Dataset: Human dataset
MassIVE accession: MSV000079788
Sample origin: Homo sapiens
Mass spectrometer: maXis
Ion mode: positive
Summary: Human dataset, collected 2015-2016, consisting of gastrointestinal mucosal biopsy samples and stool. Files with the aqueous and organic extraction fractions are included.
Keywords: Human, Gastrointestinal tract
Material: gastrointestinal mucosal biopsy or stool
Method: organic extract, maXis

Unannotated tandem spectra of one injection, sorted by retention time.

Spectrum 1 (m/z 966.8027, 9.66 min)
[{637.2095, 100}; {659.1885, 82}; {581.1553, 60}; {638.2126, 34}; {660.1923, 29}; {582.1586, 17}; {525.1013, 8}; {639.2149, 7}; {393.0285, 7}; {661.1935, 6}; {583.1602, 4}; {336.9736, 3}; {526.1016, 2}; {640.2169, 2}]

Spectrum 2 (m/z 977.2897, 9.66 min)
[{659.1885, 100}; {660.1912, 31}; {637.2101, 28}; {661.1945, 10}; {638.2125, 9}; {581.1561, 8}; {677.1963, 3}; {582.1579, 3}; {662.1971, 3}; {639.2181, 3}]

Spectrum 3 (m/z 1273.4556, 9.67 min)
[{637.2311, 100}; {581.1755, 50}; {638.2350, 38}; {582.1779, 13}; {639.2360, 8}; {525.1181, 5}; {583.1779, 3}; {393.0420, 2}]

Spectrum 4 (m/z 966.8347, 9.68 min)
[{637.2305, 100}; {659.2099, 80}; {581.1757, 70}; {660.2106, 45}; {638.2350, 44}; {582.1799, 23}; {525.1181, 13}; {639.2368, 8}; {661.2184, 7}; {393.0413, 5}; {677.2186, 4}; {526.1226, 3}; {147.1095, 3}; {330.1632, 3}; {336.9848, 2}; {643.2219, 2}; {662.2097, 2}; {394.0433, 2}]

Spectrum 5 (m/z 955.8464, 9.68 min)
[{637.2303, 100}; {581.1747, 91}; {638.2330, 36}; {582.1792, 23}; {525.1185, 17}; {639.2366, 12}; {393.0405, 8}; {583.1739, 7}; {336.9822, 5}; {526.1220, 3}; {321.1980, 3}; {239.0208, 3}; {660.2139, 3}; {394.0473, 2}; {640.2365, 2}; {320.1173, 2}; {640.9867, 2}; {322.2011, 2}]

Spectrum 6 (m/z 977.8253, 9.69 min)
[{659.2100, 100}; {660.2128, 46}; {637.2281, 17}; {661.2161, 10}; {581.1741, 5}; {638.2324, 5}; {582.1791, 3}; {677.2142, 3}]

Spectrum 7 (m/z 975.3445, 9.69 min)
[{659.2095, 100}; {660.2153, 36}; {637.2305, 21}; {638.2371, 8}; {661.2142, 7}; {582.1752, 7}; {581.1747, 6}; {660.2856, 3}; {700.2383, 3}; {339.1434, 3}; {936.2902, 2}; {658.6031, 2}; {660.3528, 2}; {147.0999, 2}]

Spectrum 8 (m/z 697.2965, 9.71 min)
[{659.2488, 100}; {581.2056, 31}; {660.2547, 21}; {637.2664, 12}; {337.0057, 6}; {449.1351, 6}; {637.6118, 5}; {322.0623, 4}; {469.8539, 4}; {271.0173, 4}; {430.1852, 4}; {582.2164, 4}; {237.1380, 4}; {309.9545, 4}; {153.9980, 4}; {302.1480, 4}; {675.5938, 4}; {226.0495, 4}]

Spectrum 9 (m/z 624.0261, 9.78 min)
[{622.0233, 100}; {540.0007, 14}; {558.0112, 4}; {477.9843, 4}; {393.9651, 3}; {475.9884, 3}; {455.9827, 3}; {624.0258, 3}; {413.9720, 2}; {415.9680, 2}; {331.9507, 2}; {541.0010, 2}]

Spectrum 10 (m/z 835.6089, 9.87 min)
[{835.6066, 100}; {184.0742, 31}; {254.0640, 17}; {620.0517, 17}; {311.9521, 16}; {131.0376, 16}; {444.1231, 16}; {661.7786, 16}; {96.8678, 15}; {100.0870, 15}; {633.9731, 15}; {355.2791, 14}; {662.8579, 14}; {715.4316, 14}; {370.2364, 14}; {548.8580, 14}; {624.5641, 14}; {363.1718, 14}]

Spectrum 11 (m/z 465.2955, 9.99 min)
[{465.2982, 100}; {210.1840, 30}; {114.0961, 16}; {198.0322, 14}; {181.0413, 13}; {312.9920, 13}; {125.9967, 13}; {135.1168, 13}; {353.0420, 13}; {191.8600, 12}; {303.0325, 12}; {426.1245, 12}; {278.2445, 12}; {374.0209, 12}; {249.1610, 12}; {184.9483, 11}; {289.2110, 11}; {154.0434, 11}]

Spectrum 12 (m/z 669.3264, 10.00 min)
[{622.0258, 100}; {369.1789, 50}; {669.3276, 43}; {613.2628, 41}; {557.2004, 26}; {181.0233, 22}; {540.0053, 20}; {623.0224, 18}; {301.1491, 16}; {370.1968, 14}; {204.0862, 12}; {245.0924, 12}; {313.1243, 12}; {614.2612, 11}; {623.0784, 11}; {472.8791, 11}; {264.9311, 10}; {615.2694, 10}]

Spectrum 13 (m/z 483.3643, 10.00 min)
[{483.3626, 100}; {480.3288, 15}; {127.9905, 13}; {200.8646, 12}; {342.8017, 12}; {144.0062, 12}; {226.0679, 12}; {173.0813, 12}; {199.0993, 11}; {224.0520, 11}; {481.3281, 11}; {331.7845, 11}; {410.2198, 11}; {308.9749, 11}; {216.0556, 11}; {292.9890, 11}; {313.8366, 11}; {225.0499, 10}]

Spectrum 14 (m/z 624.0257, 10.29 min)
[{622.0212, 100}; {539.9990, 13}; {477.9828, 6}; {558.0082, 4}; {393.9647, 4}; {455.9804, 4}; {475.9870, 3}; {331.9496, 2}; {415.9663, 2}; {624.0248, 2}]

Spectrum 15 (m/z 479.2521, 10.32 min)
[{479.2528, 100}; {338.1826, 12}; {375.2046, 12}; {191.1056, 9}; {187.9914, 9}; {431.3006, 8}; {139.1103, 8}; {357.1981, 8}; {165.0769, 8}; {137.0998, 7}; {163.0198, 7}; {384.1053, 7}; {133.0571, 7}; {421.3400, 7}; {133.9620, 7}; {301.2193, 7}; {379.0693, 7}; {197.0173, 7}]

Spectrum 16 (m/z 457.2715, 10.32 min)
[{401.2090, 100}; {345.1492, 66}; {402.2158, 23}; {403.2186, 20}; {289.0959, 13}; {455.3529, 11}; {439.4670, 11}; {148.1189, 10}; {181.1969, 9}; {385.2281, 9}; {287.0457, 9}; {134.9623, 9}; {170.0323, 9}; {346.3512, 8}; {152.0394, 8}; {232.7682, 8}; {357.1808, 8}; {157.9785, 8}]

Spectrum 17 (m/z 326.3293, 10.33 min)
[{326.3297, 100}; {256.2551, 51}; {192.8663, 18}; {215.8808, 14}; {115.0690, 11}; {243.8758, 10}; {230.8646, 10}; {154.9477, 9}; {222.8563, 9}; {188.9984, 9}; {261.8801, 9}; {130.1202, 8}; {133.0616, 8}; {173.1463, 8}; {136.1124, 8}; {183.1312, 8}; {237.0700, 8}; {267.1271, 8}]

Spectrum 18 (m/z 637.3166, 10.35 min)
[{353.1736, 100}; {637.3120, 69}; {165.0222, 66}; {581.2534, 58}; {241.0518, 35}; {297.1103, 31}; {354.1802, 31}; {525.1928, 15}; {526.1943, 15}; {242.0593, 14}; {582.2615, 14}; {353.1302, 13}; {192.0486, 12}; {183.0472, 11}; {393.2108, 11}; {355.8398, 10}; {286.1598, 10}; {106.0949, 10}]

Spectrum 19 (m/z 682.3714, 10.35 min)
[{637.3173, 100}; {581.2548, 60}; {353.1757, 59}; {638.3206, 54}; {297.1125, 42}; {582.2534, 26}; {165.0203, 16}; {525.2010, 15}; {639.3276, 15}; {354.1765, 15}; {373.2314, 9}; {202.0198, 9}; {124.0875, 9}; {641.3336, 9}; {263.2323, 8}; {193.1134, 8}; {295.7922, 8}; {341.1721, 8}]

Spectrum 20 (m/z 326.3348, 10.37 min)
[{256.2585, 100}; {326.3354, 94}; {210.8795, 22}; {107.0843, 17}; {220.8664, 16}; {193.8778, 14}; {235.8895, 14}; {253.9050, 14}; {167.9732, 14}; {68.9769, 13}; {257.2611, 13}; {256.2896, 13}; {232.8663, 13}; {243.8814, 13}; {149.1330, 12}; {144.1401, 12}; {157.8589, 11}; {154.8267, 11}]

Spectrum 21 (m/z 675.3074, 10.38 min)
[{675.3077, 100}; {407.1901, 8}; {643.2769, 7}; {184.0704, 6}; {338.1821, 6}; {423.7213, 6}; {310.1502, 6}; {293.9348, 5}; {367.1987, 5}; {216.0407, 5}; {579.3638, 5}; {533.1172, 5}; {254.9386, 5}; {311.1558, 5}; {544.0406, 5}; {173.9971, 4}; {269.1237, 4}; {184.0214, 4}]

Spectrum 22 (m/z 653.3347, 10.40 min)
[{653.3335, 100}; {597.2759, 11}; {368.2048, 11}; {367.2032, 10}; {598.2792, 9}; {337.1916, 9}; {447.1699, 8}; {311.1406, 8}; {353.1915, 7}; {281.1298, 6}; {184.0706, 5}; {255.0779, 4}; {283.1506, 4}; {391.1068, 4}; {599.2733, 4}; {386.2126, 3}; {87.0470, 3}; {347.1992, 3}]

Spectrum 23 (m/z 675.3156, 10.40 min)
[{675.3167, 100}; {184.0715, 17}; {407.1988, 7}; {367.1974, 5}; {643.2936, 5}; {655.3640, 5}; {170.0030, 4}; {338.1903, 4}; {102.9469, 4}; {212.0861, 4}; {242.9781, 4}; {367.2669, 4}; {111.9996, 4}; {137.1299, 4}; {198.0305, 4}; {125.0438, 4}; {184.8872, 3}; {253.8202, 3}]

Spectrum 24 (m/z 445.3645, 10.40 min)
[{445.3629, 100}; {170.0042, 14}; {443.3300, 10}; {153.0214, 10}; {251.1324, 9}; {254.0831, 8}; {272.0150, 8}; {222.0572, 8}; {284.0959, 8}; {141.9629, 8}; {307.2376, 7}; {293.1730, 7}; {365.1633, 7}; {113.9646, 7}; {205.0131, 7}; {415.0897, 7}; {427.2581, 7}; {172.9794, 7}]

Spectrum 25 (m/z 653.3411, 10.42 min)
[{653.3405, 100}; {367.2034, 22}; {597.2755, 15}; {161.0367, 15}; {598.2801, 13}; {311.1422, 11}; {353.1913, 8}; {225.0671, 7}; {543.2199, 6}; {260.1061, 6}; {159.0829, 6}; {492.2312, 6}; {315.1582, 6}; {283.1362, 5}; {366.7791, 5}; {218.0198, 5}; {223.0555, 5}; {198.0370, 5}]

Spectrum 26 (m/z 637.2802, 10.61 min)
[{637.2803, 100}; {449.1309, 34}; {581.2194, 9}; {450.1365, 6}; {582.2196, 5}; {271.1953, 4}; {147.1109, 3}; {239.0385, 3}; {159.0728, 2}; {369.1713, 2}; {227.0411, 2}; {393.0678, 2}; {295.0961, 2}; {189.1572, 2}; {581.3212, 2}; {313.1078, 2}; {269.1206, 1}; {181.0209, 1}]

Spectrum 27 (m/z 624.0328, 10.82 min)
[{622.0286, 100}; {540.0052, 14}; {477.9882, 6}; {558.0146, 6}; {393.9688, 4}; {624.0311, 4}; {455.9856, 4}; {475.9929, 3}; {413.9753, 3}; {415.9718, 3}; {351.9582, 2}; {331.9527, 2}; {541.0066, 2}]

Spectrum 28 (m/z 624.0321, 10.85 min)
[{622.0290, 100}; {540.0047, 14}; {477.9873, 6}; {558.0146, 4}; {393.9702, 4}; {475.9917, 4}; {413.9769, 3}; {624.0324, 3}; {455.9857, 2}; {415.9712, 2}; {331.9531, 2}; {351.9589, 2}]

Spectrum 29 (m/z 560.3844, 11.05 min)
[{403.2026, 100}; {459.2641, 64}; {347.1403, 36}; {515.3256, 34}; {404.2057, 27}; {291.0801, 20}; {516.3274, 20}; {348.1449, 10}; {197.0318, 9}; {461.2657, 8}; {291.1207, 8}; {215.2208, 7}; {460.2721, 7}; {347.1952, 6}; {405.2988, 6}; {400.1053, 6}; {292.0860, 6}; {403.2648, 6}]

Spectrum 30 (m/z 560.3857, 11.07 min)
[{403.2007, 100}; {459.2591, 35}; {515.3247, 30}; {347.1385, 28}; {404.2033, 24}; {291.0732, 12}; {253.1014, 9}; {516.3311, 8}; {405.2113, 8}; {349.1671, 6}; {459.3614, 6}; {152.9968, 5}; {294.0858, 5}; {252.0561, 5}; {344.7773, 5}; {460.2711, 5}; {139.1109, 5}; {309.1148, 5}]

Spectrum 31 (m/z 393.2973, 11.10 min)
[{149.0226, 100}; {393.2960, 21}; {170.9940, 20}; {173.0064, 19}; {189.0043, 19}; {174.9885, 14}; {286.8936, 13}; {313.1660, 12}; {215.0635, 12}; {175.9951, 12}; {117.9587, 12}; {128.9887, 11}; {391.3140, 11}; {158.0487, 11}; {206.0447, 11}; {223.1753, 10}; {273.7882, 10}; {122.9742, 10}]

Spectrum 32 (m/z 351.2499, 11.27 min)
[{184.0724, 100}; {264.2695, 36}; {125.0004, 32}; {185.0763, 13}; {213.0480, 13}; {138.9725, 12}; {72.1064, 12}; {104.1057, 11}; {123.1218, 11}; {349.1722, 11}; {109.0614, 11}; {334.7892, 11}; {148.0867, 10}; {209.0255, 10}; {215.8949, 10}; {178.0857, 10}; {228.1528, 10}; {135.1145, 9}]

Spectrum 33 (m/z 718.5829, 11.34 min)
[{184.0730, 100}; {538.5193, 30}; {539.5159, 26}; {272.2579, 13}; {185.0798, 10}; {284.2958, 9}; {361.2386, 9}; {285.2916, 9}; {557.5248, 9}; {308.9156, 8}; {315.3315, 8}; {168.0375, 7}; {144.0683, 7}; {264.2729, 7}; {519.4045, 6}; {556.5228, 6}; {137.0973, 6}; {344.2275, 6}]

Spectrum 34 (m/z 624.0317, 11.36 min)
[{622.0292, 100}; {540.0046, 14}; {477.9887, 5}; {558.0165, 4}; {393.9684, 4}; {475.9932, 3}; {455.9858, 3}; {415.9717, 2}; {331.9534, 2}; {413.9761, 2}]

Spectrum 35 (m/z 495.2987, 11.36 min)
[{495.2992, 100}; {233.9418, 15}; {243.0121, 15}; {280.3224, 13}; {333.9969, 13}; {120.0903, 12}; {184.0763, 12}; {424.2269, 12}; {226.9504, 11}; {480.1384, 11}; {198.9423, 11}; {347.8289, 11}; {364.7871, 11}; {109.0985, 11}; {316.0095, 10}; {376.6627, 10}; {295.0717, 10}; {407.2179, 10}]

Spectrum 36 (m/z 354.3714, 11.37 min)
[{354.3719, 100}; {284.2944, 44}; {184.0715, 41}; {185.0763, 16}; {230.1356, 14}; {312.3207, 11}; {300.1536, 9}; {311.2152, 9}; {264.2666, 8}; {219.8971, 8}; {177.1082, 8}; {129.9907, 8}; {200.1975, 8}; {213.2047, 8}; {242.2380, 7}; {308.8108, 7}; {141.0919, 7}; {285.3027, 7}]

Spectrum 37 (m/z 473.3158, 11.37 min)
[{361.1926, 100}; {305.1290, 32}; {417.2518, 24}; {362.1948, 21}; {249.0677, 21}; {306.1295, 9}; {418.2600, 8}; {194.9847, 8}; {197.1046, 8}; {402.7461, 8}; {157.0157, 7}; {174.0348, 7}; {338.1839, 7}; {184.0663, 7}; {464.1581, 7}; {426.7527, 7}; {157.9936, 7}; {147.1129, 6}]

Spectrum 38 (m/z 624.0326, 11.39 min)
[{622.0287, 100}; {540.0049, 15}; {477.9884, 6}; {393.9697, 5}; {475.9932, 5}; {558.0168, 5}; {624.0302, 3}; {455.9868, 3}; {413.9746, 3}; {415.9729, 3}; {331.9536, 2}]

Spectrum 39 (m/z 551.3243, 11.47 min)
[{551.3235, 100}; {181.1680, 17}; {447.8464, 15}; {234.9339, 13}; {111.0445, 13}; {151.0141, 13}; {121.0988, 13}; {419.2631, 13}; {196.0567, 12}; {261.2170, 12}; {330.0526, 12}; {373.2218, 12}; {276.0621, 11}; {298.1939, 11}; {389.0656, 11}; {349.2094, 11}; {279.1222, 10}; {343.9804, 10}]

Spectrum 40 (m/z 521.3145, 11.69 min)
[{521.3145, 100}; {289.0760, 14}; {326.0312, 9}; {95.0879, 9}; {151.1486, 8}; {177.1215, 8}; {270.1658, 8}; {323.8348, 8}; {240.8294, 8}; {191.0652, 8}; {249.1141, 8}; {481.2150, 8}; {326.0671, 8}; {163.1521, 8}; {179.8887, 8}; {187.1481, 8}; {249.0576, 8}; {333.0023, 8}]

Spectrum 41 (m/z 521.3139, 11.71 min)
[{521.3136, 100}; {284.8065, 14}; {481.2934, 13}; {254.1781, 12}; {388.3446, 11}; {196.8898, 10}; {297.1822, 10}; {175.1456, 10}; {254.8916, 10}; {431.7895, 10}; {359.2052, 9}; {181.0476, 9}; {441.7386, 9}; {304.0612, 9}; {313.9811, 9}; {121.1010, 9}; {215.0109, 9}; {271.0977, 9}]

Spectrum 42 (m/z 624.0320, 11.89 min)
[{622.0295, 100}; {540.0055, 12}; {477.9886, 5}; {558.0166, 4}; {455.9863, 4}; {393.9712, 3}; {475.9923, 3}; {624.0341, 3}; {413.9764, 2}; {415.9718, 2}; {331.9539, 2}]

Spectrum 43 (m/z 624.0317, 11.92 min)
[{622.0288, 100}; {540.0055, 13}; {477.9876, 6}; {558.0165, 5}; {393.9695, 4}; {455.9866, 4}; {475.9934, 4}; {413.9759, 3}; {624.0336, 3}; {331.9534, 3}; {541.0049, 2}; {351.9606, 2}]

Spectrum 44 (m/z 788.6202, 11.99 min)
[{184.0728, 100}; {605.5491, 38}; {788.6184, 12}; {606.5535, 10}; {265.2521, 10}; {352.2830, 9}; {603.5422, 9}; {267.2682, 8}; {220.1782, 7}; {607.5568, 6}; {185.0764, 6}; {365.2482, 5}; {210.0047, 5}; {648.2084, 5}; {786.5936, 5}; {183.9674, 5}; {219.1790, 5}; {440.3878, 5}]

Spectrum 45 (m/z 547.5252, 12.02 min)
[{210.1873, 100}; {227.2151, 36}; {211.1879, 19}; {149.1316, 8}; {530.5965, 6}; {184.0070, 5}; {545.4506, 5}; {504.3868, 5}; {209.1982, 5}; {315.1985, 5}; {183.0215, 5}; {545.4113, 5}; {164.1489, 5}; {303.3070, 5}; {398.1812, 5}; {513.4784, 4}; {499.5015, 4}; {409.2361, 4}]

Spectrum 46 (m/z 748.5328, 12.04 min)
[{385.2762, 100}; {184.0740, 96}; {386.2781, 38}; {97.0606, 17}; {339.2884, 17}; {609.5293, 17}; {337.2752, 16}; {364.2664, 16}; {605.5505, 15}; {266.2853, 15}; {279.2745, 15}; {688.5484, 12}; {146.1072, 12}; {346.2607, 11}; {336.0121, 11}; {110.1070, 10}; {134.1080, 10}; {191.9032, 10}]

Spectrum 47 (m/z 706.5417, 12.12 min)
[{184.0744, 100}; {185.0774, 28}; {125.0029, 11}; {327.2238, 11}; {706.5346, 8}; {474.2513, 8}; {121.0695, 8}; {177.0916, 7}; {61.0237, 7}; {240.0860, 7}; {364.7570, 7}; {166.0893, 7}; {703.5082, 7}; {320.9580, 7}; {182.0969, 6}; {123.0438, 6}; {158.9626, 6}; {526.4329, 6}]

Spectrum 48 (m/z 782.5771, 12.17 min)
[{184.0757, 100}; {782.5793, 12}; {185.0760, 10}; {779.3887, 6}; {389.3024, 4}; {184.8978, 4}; {185.1655, 4}; {722.4928, 4}; {171.8125, 3}; {201.8773, 3}; {523.1831, 3}; {146.9813, 3}; {314.3201, 3}; {133.1045, 3}; {210.0298, 3}; {504.0338, 3}; {480.9033, 3}; {422.3271, 3}]

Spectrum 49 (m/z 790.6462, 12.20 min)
[{184.0756, 100}; {605.5553, 57}; {610.5780, 25}; {606.5580, 23}; {282.2834, 16}; {300.2943, 14}; {611.5869, 13}; {603.5353, 13}; {629.5891, 13}; {185.0781, 12}; {283.2855, 12}; {247.2437, 10}; {788.6164, 10}; {607.5623, 10}; {340.3020, 10}; {605.4272, 8}; {265.2538, 8}; {268.2729, 8}]

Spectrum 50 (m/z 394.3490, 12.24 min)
[{394.3489, 100}; {134.0967, 11}; {189.0053, 9}; {174.9918, 9}; {158.9949, 8}; {331.1819, 8}; {135.0991, 7}; {323.2587, 7}; {111.1462, 7}; {270.1196, 7}; {251.1633, 6}; {115.9663, 6}; {153.0230, 6}; {149.9818, 6}; {188.0186, 6}; {322.2570, 6}; {163.0268, 6}; {184.9918, 6}]

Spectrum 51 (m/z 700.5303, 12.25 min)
[{337.2758, 100}; {266.2816, 26}; {339.2913, 25}; {184.0738, 23}; {338.2759, 23}; {279.2726, 20}; {161.1339, 19}; {365.2798, 17}; {263.2316, 14}; {559.5236, 14}; {175.1512, 14}; {185.0864, 14}; {185.1189, 14}; {364.2639, 14}; {111.0813, 13}; {141.1335, 13}; {313.2733, 13}; {444.8905, 13}]

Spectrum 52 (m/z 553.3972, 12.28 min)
[{313.1852, 100}; {553.3983, 56}; {314.1904, 14}; {315.1834, 12}; {263.2025, 11}; {316.1898, 5}; {121.1074, 3}; {303.9589, 3}; {551.6323, 3}; {257.0234, 3}; {551.5062, 3}; {115.0598, 3}; {313.3316, 3}; {316.1033, 3}; {258.1496, 3}; {243.1433, 3}; {299.9521, 3}; {184.0787, 3}]

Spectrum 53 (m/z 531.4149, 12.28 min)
[{105.0020, 100}; {345.2133, 31}; {273.1947, 10}; {106.0031, 9}; {147.0492, 8}; {291.2037, 8}; {127.1194, 8}; {531.4082, 7}; {169.1928, 7}; {111.1181, 6}; {69.9932, 6}; {177.0227, 5}; {203.0602, 5}; {259.2334, 5}; {359.2263, 5}; {115.0202, 5}; {181.1631, 5}; {189.0378, 5}]

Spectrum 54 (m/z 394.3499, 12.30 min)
[{394.3497, 100}; {134.0974, 16}; {323.2621, 5}; {322.2561, 3}; {135.1014, 2}; {324.2657, 1}]

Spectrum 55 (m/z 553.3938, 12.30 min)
[{313.1829, 100}; {553.3944, 38}; {314.1852, 19}; {263.2007, 10}; {315.1786, 7}; {316.1951, 3}; {425.3947, 3}; {264.1993, 3}; {327.0366, 3}; {551.4463, 3}; {264.2870, 2}; {225.1088, 2}; {264.3194, 2}; {282.2788, 2}; {311.1376, 2}; {179.1474, 2}; {272.8476, 2}; {300.2873, 2}]

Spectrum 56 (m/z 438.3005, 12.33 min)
[{266.2889, 100}; {284.2956, 43}; {267.2892, 34}; {438.2997, 23}; {175.0081, 14}; {358.1475, 13}; {182.9133, 13}; {184.8836, 13}; {421.2931, 13}; {232.9816, 13}; {169.8298, 12}; {292.2341, 12}; {395.1947, 12}; {209.0078, 12}; {173.0100, 11}; {266.0158, 11}; {266.3271, 11}; {342.1986, 11}]

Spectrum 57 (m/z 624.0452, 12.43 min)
[{622.0406, 100}; {540.0161, 11}; {477.9971, 8}; {558.0261, 5}; {393.9785, 3}; {455.9947, 3}; {476.0024, 3}; {624.0453, 3}; {331.9586, 2}; {413.9859, 2}]

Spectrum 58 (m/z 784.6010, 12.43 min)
[{184.0762, 100}; {146.9841, 12}; {185.0793, 10}; {784.5943, 8}; {245.2344, 4}; {577.5142, 4}; {724.6144, 4}; {601.5198, 4}; {186.0779, 4}; {781.5601, 3}; {183.9648, 3}; {413.1156, 3}; {441.2585, 3}; {388.2308, 3}; {193.1241, 3}; {401.1557, 3}; {181.0004, 3}; {188.9099, 3}]

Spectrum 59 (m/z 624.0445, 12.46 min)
[{622.0411, 100}; {540.0151, 17}; {477.9971, 6}; {558.0262, 6}; {393.9773, 5}; {455.9953, 3}; {413.9836, 3}; {415.9783, 3}; {476.0025, 3}; {624.0438, 3}; {331.9597, 3}; {541.0182, 2}]

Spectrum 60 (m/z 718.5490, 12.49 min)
[{577.5278, 100}; {184.0777, 62}; {578.5309, 58}; {579.5350, 21}; {239.2396, 18}; {327.2336, 17}; {284.8173, 16}; {133.0020, 14}; {309.3045, 14}; {340.2918, 14}; {716.6088, 13}; {466.3148, 12}; {339.2892, 12}; {113.1384, 12}; {132.9859, 11}; {179.0719, 11}; {313.2700, 11}; {181.1045, 11}]

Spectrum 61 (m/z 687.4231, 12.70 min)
[{687.4297, 100}; {190.9025, 18}; {472.0326, 14}; {177.1142, 13}; {649.1800, 11}; {191.0412, 11}; {140.0740, 10}; {416.4835, 10}; {373.2326, 10}; {684.4579, 10}; {685.5483, 10}; {628.1376, 9}; {158.9650, 9}; {487.4533, 9}; {151.1465, 9}; {210.1518, 9}; {493.1223, 9}; {495.3185, 9}]

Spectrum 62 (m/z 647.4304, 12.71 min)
[{647.4318, 100}; {535.3109, 43}; {479.2432, 27}; {591.3753, 24}; {497.2710, 23}; {184.8937, 19}; {645.5162, 18}; {497.9942, 15}; {645.5602, 14}; {98.9822, 14}; {324.8038, 13}; {467.3198, 12}; {644.9074, 12}; {158.9675, 11}; {423.1818, 11}; {557.4938, 11}; {109.9829, 11}; {162.0499, 11}]

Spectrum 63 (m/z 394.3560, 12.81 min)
[{394.3569, 100}; {134.0999, 25}; {323.2676, 21}; {254.2995, 12}; {140.9950, 12}; {190.9085, 12}; {135.1022, 11}; {131.0072, 11}; {158.9679, 10}; {194.1078, 10}; {322.2631, 10}; {151.1553, 10}; {165.1534, 10}; {183.0348, 10}; {201.0508, 10}; {167.0338, 10}; {307.2079, 10}; {179.0231, 9}]

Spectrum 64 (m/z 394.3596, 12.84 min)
[{394.3630, 100}; {134.0993, 37}; {217.8942, 17}; {173.0202, 11}; {209.0770, 11}; {184.9909, 11}; {91.0551, 10}; {330.1595, 10}; {337.1125, 10}; {142.9856, 9}; {162.9097, 9}; {159.0009, 9}; {172.9903, 9}; {340.3612, 9}; {283.2365, 9}; {149.0770, 9}; {153.1285, 9}; {318.3089, 9}]

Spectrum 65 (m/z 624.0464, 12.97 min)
[{622.0428, 100}; {540.0174, 13}; {478.0005, 6}; {558.0270, 4}; {476.0040, 4}; {393.9786, 3}; {455.9975, 3}; {624.0490, 3}; {331.9607, 2}; {415.9805, 2}]

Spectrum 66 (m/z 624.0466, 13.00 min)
[{622.0434, 100}; {540.0173, 14}; {477.9995, 6}; {558.0286, 6}; {393.9792, 4}; {455.9982, 4}; {331.9615, 3}; {476.0027, 3}; {413.9864, 3}; {415.9814, 3}; {541.0198, 3}; {624.0464, 2}; {351.9678, 2}]

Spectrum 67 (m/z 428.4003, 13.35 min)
[{428.3990, 100}; {158.9665, 12}; {426.3205, 8}; {132.9990, 7}; {134.0395, 7}; {174.9906, 7}; {225.0570, 7}; {269.1166, 6}; {413.4276, 6}; {226.9666, 6}; {215.0937, 6}; {295.0912, 6}; {184.8983, 6}; {398.3386, 6}; {343.2948, 6}; {327.2376, 6}; {100.1060, 6}; {255.0615, 6}]

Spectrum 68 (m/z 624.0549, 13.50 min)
[{622.0504, 100}; {540.0225, 12}; {478.0032, 6}; {393.9808, 5}; {476.0107, 4}; {456.0007, 3}; {413.9921, 3}; {558.0331, 3}; {624.0558, 2}; {415.9862, 2}]

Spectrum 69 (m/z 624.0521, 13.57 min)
[{622.0504, 100}; {540.0251, 15}; {478.0068, 8}; {456.0071, 5}; {558.0375, 5}; {476.0102, 4}; {393.9833, 4}; {624.0574, 3}; {331.9632, 3}; {373.9725, 2}; {541.0275, 2}; {415.9855, 2}; {351.9709, 2}; {289.9507, 2}]

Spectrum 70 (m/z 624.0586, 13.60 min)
[{622.0507, 100}; {540.0243, 21}; {478.0063, 9}; {624.0542, 7}; {558.0349, 6}; {415.9892, 4}; {413.9879, 4}; {393.9854, 4}; {541.0237, 4}; {476.0083, 4}; {456.0006, 4}; {333.9642, 3}; {289.9521, 3}; {329.9703, 2}; {351.9724, 2}]

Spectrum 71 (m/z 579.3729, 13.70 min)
[{579.3723, 100}; {577.4094, 21}; {213.0220, 20}; {327.2451, 20}; {170.0370, 19}; {328.2342, 19}; {107.9705, 17}; {239.0596, 16}; {283.9500, 16}; {349.2424, 15}; {344.2417, 14}; {218.9345, 14}; {155.0358, 13}; {291.0718, 13}; {307.1665, 12}; {341.0883, 12}; {446.1041, 12}; {473.1798, 12}]

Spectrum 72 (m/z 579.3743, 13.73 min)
[{579.3709, 100}; {309.1244, 12}; {327.2369, 12}; {208.9971, 11}; {516.7615, 11}; {236.9316, 10}; {273.0962, 10}; {577.4039, 9}; {576.3865, 9}; {493.2487, 9}; {213.0135, 9}; {374.2465, 9}; {307.0588, 8}; {258.9264, 8}; {306.9509, 8}; {373.2410, 8}; {401.3041, 8}; {521.3127, 8}]

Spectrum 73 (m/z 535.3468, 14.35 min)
[{535.3452, 100}; {271.1294, 15}; {341.1444, 15}; {183.0753, 14}; {261.1162, 14}; {158.9703, 13}; {306.9968, 13}; {167.0876, 13}; {260.9589, 13}; {118.9786, 13}; {228.1398, 13}; {288.9265, 13}; {363.9383, 13}; {399.1814, 13}; {448.7334, 12}; {289.7990, 12}; {343.2293, 12}; {359.3341, 12}]

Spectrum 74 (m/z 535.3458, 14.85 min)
[{535.3481, 100}; {533.5032, 24}; {323.0139, 21}; {158.9728, 17}; {159.9763, 17}; {434.8558, 17}; {533.4125, 17}; {363.7880, 16}; {199.0585, 16}; {533.3758, 15}; {410.0947, 15}; {178.1739, 15}; {143.0463, 15}; {163.0037, 14}; {149.0419, 14}; {161.9890, 14}; {336.8053, 13}; {217.1134, 13}]
